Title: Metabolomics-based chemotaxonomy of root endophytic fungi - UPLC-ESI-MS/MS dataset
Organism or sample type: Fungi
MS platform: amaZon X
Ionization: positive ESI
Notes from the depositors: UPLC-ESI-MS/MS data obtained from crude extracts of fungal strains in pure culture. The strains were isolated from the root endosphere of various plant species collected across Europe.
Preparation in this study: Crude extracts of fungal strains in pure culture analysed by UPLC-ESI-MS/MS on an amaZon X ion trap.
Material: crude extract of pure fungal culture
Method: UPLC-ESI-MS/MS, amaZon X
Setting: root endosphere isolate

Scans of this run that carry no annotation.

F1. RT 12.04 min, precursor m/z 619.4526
strong (>30%): 601.2057 599.4416 602.1831
medium (5-30%): 485.0767 600.4951 486.0988 603.1366 447.2050
weak (<5%): 465.1851

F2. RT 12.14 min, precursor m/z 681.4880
strong (>30%): 449.0973 450.1433
medium (5-30%): 309.0282 309.9990 563.2547 433.0643 621.3158 577.3768 415.1047 549.2230 448.0658 253.0480 435.1380 311.0757 535.2401 451.2199 255.0157 662.4152

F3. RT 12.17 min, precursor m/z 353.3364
strong (>30%): 335.1087 277.2149 332.9910 333.6903 214.9295 139.0364 266.9593 185.1469 118.9845 217.0906 338.8661 334.1205
medium (5-30%): 274.2713 196.8645 226.8953 169.8916 173.1143 281.9540

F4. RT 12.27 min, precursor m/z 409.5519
strong (>30%): 211.0715 269.0228 391.1306 229.0087 392.0737 267.1067 285.0499 282.9693 266.0702
medium (5-30%): 339.0529 270.0297 390.0268 183.0453 225.1389 250.0374 209.0131 321.0419 375.1211

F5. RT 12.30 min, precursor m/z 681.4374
strong (>30%): 449.0813 540.3910 661.4153
medium (5-30%): 664.5018 524.2728 579.2227 465.1608 308.9962 663.1523 662.5180 433.1170 663.4567 549.2123 569.3123 254.9765 310.0475 577.2916 507.2480

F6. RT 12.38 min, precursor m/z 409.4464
strong (>30%): 267.0615 285.0498 284.0512 391.1635
medium (5-30%): 268.0847 392.1284 286.0369 283.0037 209.0816 265.0526 211.0634 281.0253 249.1101 269.0715 227.0454 243.0454 173.0493 321.0880

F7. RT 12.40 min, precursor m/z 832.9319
strong (>30%): 813.4401 812.6047 815.5651 814.5081 485.1112 627.3174 409.1304 703.4554
medium (5-30%): 747.4294 547.2898 772.5082 375.0290 250.8344 796.3508 656.4285 501.1483 672.3818 608.0930

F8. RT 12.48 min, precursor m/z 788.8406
strong (>30%): 768.5447 685.3920 770.5624 742.3840 771.3339 722.5053 333.1727 448.8873 493.1508 754.6505 300.9051 377.2424 495.0411 769.6775 758.7406 712.5995
medium (5-30%): 473.1504 771.5691

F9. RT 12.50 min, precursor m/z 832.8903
strong (>30%): 813.5812 812.5283 815.4559 551.2598 814.6445
medium (5-30%): 797.5005 786.4449 463.0886 813.2103 703.4462 787.5423 301.0522 796.5749 785.4902 794.4905 713.3769 573.3301 800.6609

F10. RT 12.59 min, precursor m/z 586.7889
strong (>30%): 526.4156 568.4680 270.1810 328.1573 508.3816 569.4854
medium (5-30%): 268.1933 527.4302 509.4129 329.2144 271.2266 550.4281 269.1771 300.2051 226.1581
weak (<5%): 490.3344 286.1714

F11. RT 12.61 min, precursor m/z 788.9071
strong (>30%): 768.5790 722.5612 769.4954 771.4460 770.5500 767.5137 723.5946 724.4906 740.5312 741.5516 685.4510 510.2516
medium (5-30%): 477.1358 753.5361 742.5604 661.2540 712.4442 701.3668

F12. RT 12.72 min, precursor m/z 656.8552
strong (>30%): 319.1124 257.0101 471.1321 264.9663 375.0377 385.0218 583.2965 639.3994
medium (5-30%): 639.1707 487.0843 622.1479 282.9925 258.1338 403.8035 308.9308 363.3695 301.0407 608.5218

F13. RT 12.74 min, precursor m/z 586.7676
strong (>30%): 568.4711 526.4479 328.2058 270.1477 508.3995 569.4114
medium (5-30%): 268.1562 509.4610 527.5058 567.3621 566.5142 305.0312 271.0804 550.3085 269.1426 371.0747 329.1740 551.4324

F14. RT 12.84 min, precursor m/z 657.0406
strong (>30%): 639.5519 381.1976 621.5601
medium (5-30%): 640.5146 603.5369 300.1953 265.1586 339.1767 622.4488 282.2153 294.1818 585.4940 382.1465 310.1648 399.1422 330.1094 312.2166
weak (<5%): 375.1068

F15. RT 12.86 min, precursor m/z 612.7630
strong (>30%): 427.0717 256.9332 593.3308 595.3633 592.3359
medium (5-30%): 301.0228 257.1141 594.3277 601.9824 538.9908 566.3269 367.8657 472.2097 282.9909 480.1620 551.2552 594.0799 602.7745

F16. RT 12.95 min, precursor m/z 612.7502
strong (>30%): 283.1697 255.1027
medium (5-30%): 594.4164 539.1696 592.3186 256.1089 498.2338 593.4034 284.0953 356.2346 371.0869 576.3005 257.0741 317.1060 595.4139 311.1553 595.2248 301.1098

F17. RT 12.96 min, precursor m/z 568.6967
strong (>30%): 383.0734 495.1724 551.2686 301.0923 168.9871 550.4854 176.9856
medium (5-30%): 256.8260 551.0297 384.0616 188.9466 496.2094 257.2080 326.8859 270.3036 407.1830 327.1396 408.1237

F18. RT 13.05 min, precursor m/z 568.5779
strong (>30%): 387.0908 341.1750 388.0790
medium (5-30%): 342.2054 389.1075 386.1458 507.2054
weak (<5%): 415.0302

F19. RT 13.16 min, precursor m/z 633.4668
strong (>30%): 601.2401 602.2213
medium (5-30%): 613.3990 631.3727 615.3414 319.0328 614.3731 603.1660 599.3216 487.1897 612.3604 616.4081 375.0575 499.2119 501.2284

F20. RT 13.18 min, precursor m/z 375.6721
strong (>30%): 249.0376 250.0561 251.0556
medium (5-30%): 225.0335 223.0538 197.0144 183.0205 252.0374 156.9827 277.0482 305.0859 263.0641 234.9898 295.0833 221.0451 209.0430 206.9920 211.0239

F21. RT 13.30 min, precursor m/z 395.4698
strong (>30%): 311.0952 377.1666 293.0941 269.0694
medium (5-30%): 251.0718 378.1591 325.0917 312.0917 307.0894 271.0888 283.1055 335.0933 241.0457 253.0550 297.1205 227.0511 375.1090 337.1826

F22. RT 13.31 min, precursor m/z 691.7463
strong (>30%): 673.4626 377.1125 561.3400 293.0643 349.0784 674.5140 433.1689 519.2986 603.4456
medium (5-30%): 549.2371 461.2258 449.0734 409.0752 585.3580 208.9591 547.3331 431.1644 309.0787

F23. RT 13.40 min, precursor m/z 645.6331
strong (>30%): 513.2458 413.1577
medium (5-30%): 429.1572 611.3942 514.2358 613.3630 495.2082 598.2969 259.0172 414.1354 293.0542 595.2320 430.0882 496.2000 614.3197 390.9840 595.4301 243.0061

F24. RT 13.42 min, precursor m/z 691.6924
strong (>30%): 561.2997 673.4888 377.1133 562.2937
medium (5-30%): 519.2680 674.5143 433.1345 603.3961 349.0855 549.2499 671.4490 449.1029 209.0224 293.0300 672.4894 463.1578 409.1303 585.2919

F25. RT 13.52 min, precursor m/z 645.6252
strong (>30%): 513.2689 613.3413 413.1331 611.3739 375.0388 625.3292 429.1244
medium (5-30%): 627.4503 626.3624 598.2360 463.1440 595.4005 514.1471 597.3546 614.3308 628.4755 445.0874 495.2406

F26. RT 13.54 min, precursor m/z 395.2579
strong (>30%): 377.1488 311.0862 253.0730 293.0697 269.0440
medium (5-30%): 375.1672 251.0455 376.1467 307.0801 325.0912 229.0281 241.0243 309.0114 283.1301 271.0456 227.0517 211.0491 270.0652

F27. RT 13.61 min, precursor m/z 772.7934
strong (>30%): 752.5070 753.4879 755.4269
medium (5-30%): 754.4197 285.0891 730.5192 329.0198 766.4979 515.2646 671.3607 751.4278 503.1293 685.2794 267.0063 629.1617 766.9604 641.3110 754.7052

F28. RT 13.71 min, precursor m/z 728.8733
strong (>30%): 711.5049 709.3772 329.0184
medium (5-30%): 285.0641 708.4238 453.2250 710.2037 710.4584 473.1646 655.3410 613.4204 709.5972 264.8844 465.1168 683.5483 380.9909 642.3806 686.8614

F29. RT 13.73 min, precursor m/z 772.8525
strong (>30%): 754.5403 271.0582 755.5085 752.4962 291.0981 359.0619 314.9921 447.0735 335.0319 753.5356 686.4030
medium (5-30%): 711.4724 727.5747 227.1137 748.9238 703.4535 403.1891 515.2631

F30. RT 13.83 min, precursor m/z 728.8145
strong (>30%): 709.3865 291.0710 473.1593 710.4587 429.1290 447.0260 359.0194
medium (5-30%): 315.0871 271.0504 335.0878 711.3956 430.1488 403.0418 708.4218 709.5911 272.0176 315.9839 693.0532
